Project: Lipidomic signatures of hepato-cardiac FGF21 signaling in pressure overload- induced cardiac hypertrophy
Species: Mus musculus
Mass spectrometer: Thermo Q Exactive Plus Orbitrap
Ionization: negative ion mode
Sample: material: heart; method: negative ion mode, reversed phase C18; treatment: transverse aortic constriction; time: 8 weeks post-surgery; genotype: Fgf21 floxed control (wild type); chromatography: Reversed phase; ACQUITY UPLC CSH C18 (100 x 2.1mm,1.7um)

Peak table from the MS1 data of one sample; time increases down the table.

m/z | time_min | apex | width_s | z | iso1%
182.8606 | 9.64 | 2.1e5 | 19 | - | -
176.8583 | 9.64 | 1.9e5 | 5 | - | -
210.8479 | 9.64 | 1.8e5 | 15 | - | -
206.8500 | 9.64 | 1.5e5 | 21 | - | -
728.4025 | 9.64 | 1.1e5 | 7 | - | -
1131.7295 | 9.64 | 1.0e5 | 10 | - | -
1029.8738 | 9.64 | 9.0e4 | 15 | - | -
727.4034 | 9.64 | 8.4e4 | 8 | - | -
709.6473 | 9.64 | 7.9e4 | 20 | - | -
326.1883 | 9.66 | 2.6e5 | 164 | - | -
904.4819 | 9.66 | 1.8e5 | 10 | 1 | 72
156.9799 | 9.66 | 1.2e5 | 84 | - | -
982.4369 | 9.66 | 8.8e4 | 5 | - | -
212.9974 | 9.66 | 8.5e4 | 91 | - | -
1246.7090 | 9.66 | 7.4e4 | 9 | 1 | 58
209.8799 | 9.66 | 6.9e4 | 47 | - | -
187.0967 | 9.66 | 6.6e4 | 213 | - | -
730.4040 | 9.66 | 6.0e4 | 6 | - | -
207.8778 | 9.67 | 1.7e5 | 46 | - | -
582.5304 | 9.67 | 1.2e5 | 25 | - | -
623.0545 | 9.67 | 6.0e4 | 6 | - | -
584.5266 | 9.70 | 7.8e4 | 8 | - | -
455.0146 | 9.71 | 6.3e4 | 169 | - | -
872.5434 | 9.71 | 6.1e4 | 9 | - | -
953.4856 | 9.72 | 1.8e5 | 9 | 1 | 59
176.8583 | 9.72 | 9.3e4 | 5 | - | -
615.0464 | 9.72 | 6.8e4 | 99 | - | -
453.0184 | 9.72 | 6.2e4 | 72 | - | -
429.0371 | 9.72 | 6.1e4 | 33 | - | -
952.4870 | 9.75 | 7.3e4 | 10 | - | -
628.5532 | 9.76 | 9.9e4 | 6 | - | -
351.0092 | 9.79 | 8.0e4 | 146 | - | -
870.6152 | 9.83 | 2.0e5 | 14 | 1 | 28
330.8577 | 9.84 | 2.3e5 | 15 | - | -
1235.8014 | 9.84 | 1.6e5 | 9 | 1 | 62
240.9113 | 9.84 | 8.7e4 | 40 | - | -
341.8580 | 9.85 | 6.2e4 | 24 | - | -
228.9053 | 9.86 | 8.3e4 | 19 | - | -
243.9058 | 9.88 | 2.0e5 | 37 | - | -
193.9258 | 9.88 | 1.1e5 | 188 | - | -
